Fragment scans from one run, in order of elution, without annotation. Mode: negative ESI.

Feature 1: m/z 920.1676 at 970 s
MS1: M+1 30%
MZ:
146.1220, 148.9431, 250.0557, 534.4329, 702.1588, 920.1682
relative abundance:
41, 39, 45, 58, 75, 100

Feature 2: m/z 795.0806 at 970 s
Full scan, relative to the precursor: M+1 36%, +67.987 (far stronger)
MZ:
60.9471, 78.9582, 156.1343, 259.7625, 301.7038, 310.8539, 776.0381, 795.0795
relative abundance:
59, 35, 20, 21, 45, 23, 21, 100

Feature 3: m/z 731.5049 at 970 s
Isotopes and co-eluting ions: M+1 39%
MZ:
60.9411, 60.9442, 78.9581, 140.9581, 265.2539, 267.2711, 403.2610, 596.5348
relative abundance:
24, 26, 100, 16, 21, 78, 74, 18

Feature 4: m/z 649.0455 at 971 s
MZ:
122.9031, 206.9151, 210.8082, 213.0148, 347.0103, 367.0175, 387.0259, 435.0231, 521.0227, 546.5453, 580.0524, 592.3926, 629.0377, 649.0465
relative abundance:
1, 1, 1, 4, 2, 2, 2, 18, 2, 1, 2, 1, 3, 100

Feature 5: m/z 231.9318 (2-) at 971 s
MZ:
84.9376, 85.9457, 99.9249, 100.9327, 113.9409, 115.9199, 116.9277, 127.8696, 129.9355, 142.9435, 143.9516, 144.9228, 147.9466, 157.9311, 175.9415, 186.9343, 187.9414, 218.9248
relative abundance:
22, 9, 94, 36, 11, 61, 55, 17, 31, 34, 45, 23, 10, 14, 100, 52, 62, 15

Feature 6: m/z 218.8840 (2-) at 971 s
MZ:
60.9455, 101.8762, 105.4134, 109.3272, 130.1969, 130.9917, 154.9922, 158.8930, 160.8416, 170.9883, 174.9897, 175.0375, 178.9924, 190.9924, 198.9825, 198.9985, 201.8351, 201.8799
relative abundance:
36, 13, 13, 12, 12, 12, 19, 22, 70, 26, 100, 25, 50, 25, 58, 66, 16, 14

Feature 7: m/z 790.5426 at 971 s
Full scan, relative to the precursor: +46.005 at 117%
MZ:
60.9472, 78.9582, 283.2654, 290.7053, 702.1633, 743.7878
relative abundance:
100, 75, 72, 33, 48, 34

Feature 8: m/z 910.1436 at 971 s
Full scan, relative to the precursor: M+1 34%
MZ:
210.1427, 249.9291, 537.4077, 636.7132, 702.1926, 874.7822, 910.1340
relative abundance:
53, 52, 58, 62, 100, 60, 78

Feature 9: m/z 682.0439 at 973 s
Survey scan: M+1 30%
MZ:
73.9099, 92.9944, 143.0111, 213.0141, 215.8792, 215.9056, 229.0095, 239.0128, 407.0323, 453.0336, 650.0522, 682.0432
relative abundance:
3, 4, 21, 39, 17, 13, 6, 4, 3, 100, 7, 57

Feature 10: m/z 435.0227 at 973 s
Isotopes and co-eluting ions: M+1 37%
MZ:
60.9477, 152.9948, 307.0008, 327.0073, 347.0109, 367.0227, 374.9916, 395.0072, 415.0235, 435.0233
relative abundance:
1, 1, 1, 2, 2, 1, 1, 1, 2, 100

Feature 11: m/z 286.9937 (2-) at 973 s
MZ:
60.9515, 60.9545, 65.2007, 73.0396, 73.6267, 103.7849, 157.0095, 158.4647, 216.9879, 226.9915, 236.9950, 238.9945, 246.9976, 266.9843, 267.0339, 286.9922, 305.0032
relative abundance:
3, 2, 2, 2, 2, 2, 2, 2, 2, 7, 5, 2, 7, 23, 2, 100, 3

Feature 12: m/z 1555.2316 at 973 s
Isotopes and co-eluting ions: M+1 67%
MZ:
190.8102, 292.4781, 297.0920, 308.5232, 710.3940, 773.9987, 944.1410, 1179.5341, 1555.2406
relative abundance:
25, 25, 27, 29, 100, 26, 29, 29, 40

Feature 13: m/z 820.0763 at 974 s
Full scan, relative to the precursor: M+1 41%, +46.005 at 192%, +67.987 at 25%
MZ:
78.9583, 132.9033, 315.7988, 367.2511, 820.0778
relative abundance:
16, 11, 12, 12, 100

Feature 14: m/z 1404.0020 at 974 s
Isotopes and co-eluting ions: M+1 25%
MZ:
99.0359, 152.9948, 218.0563, 218.0814, 255.2312, 281.2461, 673.4833, 740.5559
relative abundance:
27, 53, 51, 100, 94, 45, 26, 24

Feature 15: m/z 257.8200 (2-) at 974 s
MZ:
218.0548, 219.8455, 221.8424, 257.8199
relative abundance:
3, 45, 100, 3

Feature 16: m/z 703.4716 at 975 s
MZ:
54.0263, 60.9459, 66.9763, 78.9579, 84.9280, 152.9965, 239.2381, 243.0130, 328.7463, 375.2297, 393.2416, 690.6060, 701.4339
relative abundance:
12, 39, 12, 100, 13, 15, 81, 14, 13, 88, 23, 14, 30

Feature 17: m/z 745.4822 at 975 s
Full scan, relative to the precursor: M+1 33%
MZ:
78.9580, 152.9956, 215.2677, 255.2315, 279.2342, 281.2491, 282.2522, 329.3893, 410.3828, 475.5407, 485.5439, 705.9850
relative abundance:
34, 47, 100, 13, 14, 99, 19, 13, 12, 13, 11, 12

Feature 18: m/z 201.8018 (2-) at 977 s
MZ:
159.8933, 164.8357, 166.8328, 201.8020
relative abundance:
10, 100, 30, 84

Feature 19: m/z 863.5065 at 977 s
MZ:
60.0443, 60.9448, 60.9477, 191.1014, 213.0139, 488.8401, 701.6755
relative abundance:
44, 80, 63, 40, 100, 58, 58

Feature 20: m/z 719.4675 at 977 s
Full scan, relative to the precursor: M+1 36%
MZ:
78.9580, 82.9367, 152.9954, 161.0340, 216.7491, 216.9530, 216.9782, 253.2533, 255.2334, 281.2485
relative abundance:
45, 10, 67, 11, 12, 24, 70, 11, 100, 14

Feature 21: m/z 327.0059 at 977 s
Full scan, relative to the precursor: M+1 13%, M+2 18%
MZ:
58.0245, 185.8079, 216.9603, 240.9877, 266.9863, 278.9890, 286.9911, 307.0015, 327.0055
relative abundance:
1, 1, 11, 2, 2, 2, 9, 23, 100

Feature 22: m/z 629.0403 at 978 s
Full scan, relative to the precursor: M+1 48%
MZ:
51.9317, 60.9467, 186.8176, 214.9472, 214.9761, 215.0113, 308.1971, 331.3167, 347.0123, 481.0092, 609.0339, 629.0396
relative abundance:
1, 3, 1, 1, 9, 3, 1, 1, 1, 1, 2, 100

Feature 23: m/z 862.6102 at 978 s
MZ:
60.9450, 144.0182, 154.1157, 213.0139
relative abundance:
100, 49, 40, 73

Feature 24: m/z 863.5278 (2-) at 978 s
MZ:
60.5937, 61.1258, 88.7961, 103.8881, 115.9060, 213.0143, 219.0675
relative abundance:
40, 20, 18, 21, 21, 32, 100

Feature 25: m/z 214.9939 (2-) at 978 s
MZ:
50.7071, 52.4557, 60.5926, 87.9455, 116.9947, 125.8725, 128.9952, 153.1282, 157.8628, 159.0424, 166.9922, 171.1020, 182.8597, 194.9873, 195.0063, 197.1180, 214.9939, 219.0624
relative abundance:
6, 9, 8, 6, 8, 48, 16, 7, 19, 13, 30, 6, 75, 52, 16, 9, 100, 32

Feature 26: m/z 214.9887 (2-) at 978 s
MZ:
60.5934, 65.9092, 67.1368, 101.4075, 116.9950, 125.8725, 128.9948, 153.1277, 157.8624, 159.0420, 166.9919, 167.0088, 172.8995, 182.8602, 194.9872, 195.0077, 197.1178, 219.0513
relative abundance:
11, 9, 9, 9, 17, 89, 15, 21, 33, 16, 46, 11, 9, 100, 85, 23, 18, 43

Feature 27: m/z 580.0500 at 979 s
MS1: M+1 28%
MZ:
60.9471, 347.0320, 367.0355, 471.0297, 491.0444, 511.0462, 559.0363, 560.0428, 580.0502
relative abundance:
1, 1, 7, 1, 1, 1, 2, 2, 100

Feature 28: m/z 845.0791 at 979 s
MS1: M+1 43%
MZ:
78.9577, 219.0637, 223.0210, 485.9276, 845.0742
relative abundance:
24, 100, 22, 29, 72

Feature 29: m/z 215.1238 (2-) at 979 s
MZ:
60.5948, 99.6740, 116.9951, 125.8726, 128.9946, 147.0052, 149.1812, 157.8626, 159.0422, 166.9926, 167.0099, 171.1013, 182.8590, 186.9982, 194.9881, 195.0059, 197.1178, 219.0542
relative abundance:
9, 8, 14, 100, 16, 8, 8, 30, 16, 44, 12, 9, 80, 9, 65, 17, 13, 26

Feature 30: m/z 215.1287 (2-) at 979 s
MZ:
64.3895, 64.9011, 125.8725, 128.9950, 146.1126, 153.1281, 157.8629, 159.0420, 164.9959, 166.9920, 171.1039, 182.8591, 185.1043, 194.9873, 195.0066, 197.1185, 215.1291, 219.0648
relative abundance:
8, 10, 100, 24, 8, 16, 19, 14, 9, 35, 9, 83, 9, 68, 19, 12, 27, 26

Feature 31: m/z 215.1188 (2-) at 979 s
MZ:
60.5916, 116.9947, 125.8725, 127.8702, 128.9949, 129.1442, 155.4348, 157.8623, 159.0424, 166.9924, 182.8596, 194.9873, 195.0049, 197.1179, 219.0332, 219.0580
relative abundance:
8, 10, 100, 7, 21, 7, 6, 31, 16, 41, 100, 75, 13, 9, 13, 19

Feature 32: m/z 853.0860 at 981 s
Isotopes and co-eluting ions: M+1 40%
MZ:
60.9472, 82.9103, 213.0141, 684.4686, 853.0910
relative abundance:
19, 9, 14, 9, 100

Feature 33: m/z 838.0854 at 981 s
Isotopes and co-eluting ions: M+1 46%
MZ:
60.9440, 152.9960, 196.1059, 283.2650, 701.9523, 838.0901
relative abundance:
43, 35, 20, 44, 34, 100

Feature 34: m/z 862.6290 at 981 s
MZ:
60.9445, 60.9479, 92.0715, 213.0161, 259.0361, 269.0336, 269.2049, 324.9175, 702.3398, 710.6555
relative abundance:
35, 100, 40, 42, 40, 39, 44, 43, 73, 41

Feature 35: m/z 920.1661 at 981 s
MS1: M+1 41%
MZ:
105.9027, 285.1851, 301.7052, 701.7917, 761.3016, 862.1272, 920.1652
relative abundance:
45, 38, 78, 46, 43, 37, 100

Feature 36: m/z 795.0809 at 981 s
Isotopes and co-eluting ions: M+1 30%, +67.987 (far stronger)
MZ:
60.9421, 71.0281, 152.9953, 213.0151, 240.1070, 277.3308, 655.5156, 701.7333, 795.0851
relative abundance:
36, 16, 29, 26, 17, 15, 19, 36, 100

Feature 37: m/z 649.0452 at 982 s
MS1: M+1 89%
MZ:
109.1471, 181.8994, 213.0143, 218.9675, 327.0028, 347.0128, 367.0205, 380.0327, 387.0211, 435.0229, 456.2493, 521.0267, 580.0513, 629.0343, 649.0463
relative abundance:
1, 1, 4, 4, 2, 2, 1, 1, 2, 22, 1, 1, 3, 3, 100

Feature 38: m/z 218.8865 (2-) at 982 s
MZ:
62.7523, 128.8701, 132.9899, 154.9923, 160.8418, 161.4227, 162.9062, 164.5480, 170.9875, 171.0058, 174.9893, 175.0376, 178.9930, 179.0084, 190.9922, 198.9819, 199.0003, 201.8350
relative abundance:
20, 18, 37, 41, 100, 18, 18, 19, 53, 21, 98, 40, 87, 18, 48, 67, 85, 30

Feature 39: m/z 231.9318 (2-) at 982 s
MZ:
84.9377, 85.9458, 99.9249, 100.9326, 115.9198, 116.9278, 127.8694, 129.9356, 142.9433, 143.9514, 144.9228, 147.9465, 157.9312, 175.9413, 186.9337, 187.9416, 215.5289, 215.5554
relative abundance:
24, 10, 100, 36, 67, 50, 19, 31, 30, 51, 24, 13, 11, 93, 55, 58, 14, 20

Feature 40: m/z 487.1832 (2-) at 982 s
MZ:
60.9458, 69.9242, 73.0396, 117.8018, 117.8321, 169.8277, 173.0579, 186.5848, 259.1069, 301.6557, 487.1820
relative abundance:
19, 6, 69, 7, 6, 8, 11, 7, 100, 19, 83

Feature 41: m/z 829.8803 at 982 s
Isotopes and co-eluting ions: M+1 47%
MZ:
60.9415, 60.9445, 464.7990, 684.0961, 701.6358, 829.8799
relative abundance:
75, 36, 36, 39, 66, 100

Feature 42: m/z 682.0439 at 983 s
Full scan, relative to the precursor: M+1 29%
MZ:
67.9429, 73.9863, 92.9949, 143.0104, 150.9019, 153.0940, 179.8110, 213.0144, 215.8992, 229.0093, 239.0112, 274.1800, 453.0332, 469.2407, 534.4874, 557.0886, 650.0533, 682.0428
relative abundance:
3, 3, 4, 18, 3, 3, 3, 36, 27, 7, 6, 3, 100, 3, 3, 3, 10, 54

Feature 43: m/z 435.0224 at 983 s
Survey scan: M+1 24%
MZ:
60.9470, 152.9955, 215.8602, 215.8972, 301.7108, 307.0020, 327.0064, 347.0137, 367.0189, 374.9882, 394.9944, 415.0245, 435.0234
relative abundance:
1, 1, 1, 2, 1, 1, 2, 3, 1, 1, 1, 2, 100

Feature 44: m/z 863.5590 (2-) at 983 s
MZ:
60.9450, 60.9480, 81.3930, 91.4729, 153.2076, 159.7880, 213.0151, 239.2495, 300.8797, 301.6603, 303.1393, 408.8631, 467.7365, 702.0276
relative abundance:
82, 42, 41, 41, 39, 44, 45, 44, 42, 100, 49, 39, 50, 47

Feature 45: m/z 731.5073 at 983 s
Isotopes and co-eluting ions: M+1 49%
MZ:
78.9581, 218.8735, 267.2704, 403.2628
relative abundance:
100, 91, 69, 95

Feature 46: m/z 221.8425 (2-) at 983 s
MZ:
60.5988, 99.9246, 118.8985, 121.0288, 147.9022, 154.9916, 162.8385, 176.8367, 176.9051, 177.9132, 186.8715, 200.9957, 203.8319, 204.8830, 218.8548, 218.8807, 219.8444, 221.8424
relative abundance:
1, 2, 1, 3, 1, 1, 15, 9, 1, 1, 1, 1, 1, 2, 2, 2, 1, 100

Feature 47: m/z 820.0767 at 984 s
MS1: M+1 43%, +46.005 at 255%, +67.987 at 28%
MZ:
78.9581, 203.9080, 239.2163, 242.8124, 286.8741, 492.3224, 820.0746
relative abundance:
12, 11, 9, 10, 10, 12, 100

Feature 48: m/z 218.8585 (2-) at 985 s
MZ:
60.9467, 100.8850, 132.9898, 146.5520, 154.9925, 157.8860, 160.8414, 164.1926, 170.9879, 174.9898, 175.0372, 178.9926, 179.0115, 188.7568, 190.9929, 198.9804, 198.9997, 201.8348
relative abundance:
24, 15, 26, 11, 14, 16, 87, 12, 41, 100, 26, 51, 19, 14, 25, 63, 57, 21

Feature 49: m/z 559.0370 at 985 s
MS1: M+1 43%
MZ:
215.1894, 284.7461, 344.9702, 539.0262, 559.0355
relative abundance:
18, 1, 1, 2, 100

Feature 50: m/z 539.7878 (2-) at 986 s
MZ:
60.9454, 99.9248, 102.9479, 109.0662, 118.9432, 146.9373, 162.9335, 174.8785, 175.9411, 187.9418, 190.9288, 218.8682, 235.9261, 236.8788, 264.1753, 280.8711, 485.0636, 520.0228
relative abundance:
37, 23, 55, 19, 32, 100, 32, 52, 19, 42, 60, 24, 22, 36, 20, 53, 19, 26

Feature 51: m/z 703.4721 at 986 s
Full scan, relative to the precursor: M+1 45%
MZ:
78.9581, 95.1032, 152.9963, 218.9315, 226.8834, 239.2384, 375.2312, 380.7180, 393.2442, 461.0014, 528.0798
relative abundance:
98, 12, 13, 47, 12, 84, 100, 13, 18, 12, 12

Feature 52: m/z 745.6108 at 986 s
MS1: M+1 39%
MZ:
56.9314, 60.9422, 78.9583, 100.9599, 152.9953, 155.1304, 176.9099, 281.2490, 282.2532, 457.7109, 487.9893, 702.0604
relative abundance:
10, 33, 52, 12, 53, 13, 13, 100, 18, 14, 15, 24

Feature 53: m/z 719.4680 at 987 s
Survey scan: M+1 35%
MZ:
60.9453, 60.9484, 61.0413, 78.9579, 152.9956, 255.2334, 255.2603, 462.2335, 516.3239, 702.1382
relative abundance:
22, 14, 9, 62, 51, 100, 15, 10, 12, 25

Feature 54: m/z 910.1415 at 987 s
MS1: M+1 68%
MZ:
76.9118, 370.6646, 657.3003, 702.8289, 852.3231, 910.1418
relative abundance:
56, 58, 69, 100, 65, 71

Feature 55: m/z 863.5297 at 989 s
MZ:
60.9487, 60.9520, 214.9910, 713.6384, 731.0418, 808.4995
relative abundance:
15, 11, 100, 7, 7, 8

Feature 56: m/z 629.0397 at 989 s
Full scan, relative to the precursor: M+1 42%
MZ:
52.0688, 64.0957, 99.8566, 144.8618, 347.0085, 416.0275, 432.0242, 461.0046, 481.0101, 501.0182, 539.6392, 566.2176, 570.1247, 609.0325, 629.0394
relative abundance:
1, 1, 1, 1, 1, 1, 1, 1, 1, 1, 1, 1, 1, 1, 100

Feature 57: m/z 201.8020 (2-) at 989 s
MZ:
159.8933, 164.8356, 166.8327, 201.8019, 216.9755
relative abundance:
11, 100, 31, 87, 2

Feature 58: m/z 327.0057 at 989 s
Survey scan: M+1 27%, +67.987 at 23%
MZ:
218.0939, 218.1196, 240.9889, 278.9841, 286.9923, 307.0011, 309.2435, 327.0052
relative abundance:
3, 7, 2, 2, 9, 26, 2, 100

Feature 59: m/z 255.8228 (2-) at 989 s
MZ:
112.9845, 201.8344, 218.0957, 219.8455
relative abundance:
3, 2, 3, 100

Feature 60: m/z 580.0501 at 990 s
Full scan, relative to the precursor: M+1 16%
MZ:
60.9475, 72.0869, 180.2129, 367.0351, 491.0464, 559.0367, 560.0433, 580.0500
relative abundance:
1, 1, 1, 10, 2, 2, 2, 100

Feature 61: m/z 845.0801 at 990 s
MZ:
60.9428, 60.9459, 82.0113, 145.9289, 195.9141, 205.2092, 402.1131, 702.7543, 845.0698
relative abundance:
55, 28, 24, 24, 26, 26, 26, 53, 100

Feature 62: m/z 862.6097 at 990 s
MZ:
121.1243, 213.0144, 216.7816, 219.0624, 527.4696, 664.8142
relative abundance:
19, 42, 21, 100, 22, 23

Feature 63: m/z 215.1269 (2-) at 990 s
MZ:
60.5939, 69.8898, 100.7162, 116.9955, 125.8725, 128.9953, 153.1272, 157.8631, 159.0425, 164.9957, 166.9921, 167.0074, 182.8591, 194.9872, 195.0060, 197.1175, 215.1290, 219.0527
relative abundance:
12, 6, 7, 10, 100, 19, 10, 25, 7, 9, 32, 7, 60, 75, 11, 10, 22, 22

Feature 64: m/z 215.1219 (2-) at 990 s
MZ:
58.6445, 60.5912, 74.6815, 78.9175, 125.8726, 126.8802, 128.9948, 157.8623, 159.0427, 166.9928, 176.0924, 177.7563, 182.8598, 194.9872, 195.0064, 197.1175, 197.5444, 219.0409
relative abundance:
8, 10, 8, 9, 100, 8, 21, 27, 11, 35, 8, 8, 87, 68, 15, 15, 8, 31

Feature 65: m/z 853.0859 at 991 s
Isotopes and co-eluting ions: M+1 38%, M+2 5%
MZ:
60.9450, 155.8396, 213.0139, 228.2007, 301.7060, 702.2810, 821.9731, 853.0883
relative abundance:
10, 4, 8, 4, 8, 7, 4, 100

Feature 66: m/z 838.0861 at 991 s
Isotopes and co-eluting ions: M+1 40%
MZ:
60.9446, 70.9121, 78.9580, 102.0843, 152.9950, 283.2654, 301.7080, 613.6653, 702.3271, 755.3116, 838.0844
relative abundance:
37, 19, 19, 17, 23, 44, 50, 21, 23, 22, 100

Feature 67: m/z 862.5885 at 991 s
MZ:
60.9463, 159.1912, 213.0149, 322.0961, 691.4044, 702.8018
relative abundance:
100, 31, 46, 32, 31, 84

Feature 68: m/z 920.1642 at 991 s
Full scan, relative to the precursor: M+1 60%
MZ:
95.9458, 166.9393, 305.8793, 335.8051, 702.1670, 820.5567, 920.1603
relative abundance:
42, 46, 45, 49, 100, 52, 67

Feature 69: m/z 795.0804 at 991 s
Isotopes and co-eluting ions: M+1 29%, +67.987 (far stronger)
MZ:
60.9423, 60.9457, 94.1157, 126.0141, 152.9955, 167.0629, 213.0155, 364.9689, 375.8927, 464.8621, 679.7870, 702.1255, 795.0758
relative abundance:
65, 23, 22, 26, 32, 23, 29, 25, 23, 30, 28, 31, 100

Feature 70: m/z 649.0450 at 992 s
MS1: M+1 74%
MZ:
64.9426, 65.0456, 213.0137, 255.7211, 336.2916, 347.0131, 367.0190, 387.0260, 432.8019, 434.0276, 435.0235, 501.0170, 580.0529, 629.0388, 649.0460
relative abundance:
1, 1, 3, 1, 1, 3, 2, 3, 1, 2, 21, 1, 2, 3, 100

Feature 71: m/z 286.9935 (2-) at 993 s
MZ:
60.8738, 64.6818, 90.9599, 101.0602, 108.8584, 109.3000, 187.0018, 206.9868, 215.2023, 215.2288, 216.9884, 226.9922, 236.9951, 238.9920, 246.9983, 266.9838, 286.9923
relative abundance:
4, 2, 2, 2, 2, 2, 2, 2, 6, 23, 4, 6, 4, 3, 7, 22, 100

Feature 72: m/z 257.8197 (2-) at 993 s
MZ:
218.0615, 219.8454, 221.8425
relative abundance:
4, 46, 100

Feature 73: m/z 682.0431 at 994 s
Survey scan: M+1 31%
MZ:
92.9949, 143.0108, 213.0146, 215.8931, 229.0089, 239.0116, 257.0021, 275.1972, 452.0369, 453.0335, 476.8752, 627.5674, 650.0483, 682.0424
relative abundance:
3, 18, 38, 33, 5, 5, 3, 3, 4, 100, 3, 3, 9, 56

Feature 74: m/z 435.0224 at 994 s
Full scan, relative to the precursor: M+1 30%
MZ:
152.9953, 327.0063, 347.0117, 367.0198, 374.9982, 395.0033, 415.0218, 435.0232
relative abundance:
1, 2, 3, 1, 1, 1, 3, 100

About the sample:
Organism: Danio rerio
Mass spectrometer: Thermo Q Exactive HF-X Orbitrap
Study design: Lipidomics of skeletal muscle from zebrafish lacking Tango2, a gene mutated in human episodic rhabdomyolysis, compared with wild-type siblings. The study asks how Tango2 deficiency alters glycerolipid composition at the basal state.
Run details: material: muscle; method: reversed phase C18, positive/negative switching, lipidomics; genotype: tango2 mutant; time: 4 weeks; chromatography: Reversed phase; ACQUITY UPLC BEH C18 (100 x 2.1mm,1.7um)
Dataset: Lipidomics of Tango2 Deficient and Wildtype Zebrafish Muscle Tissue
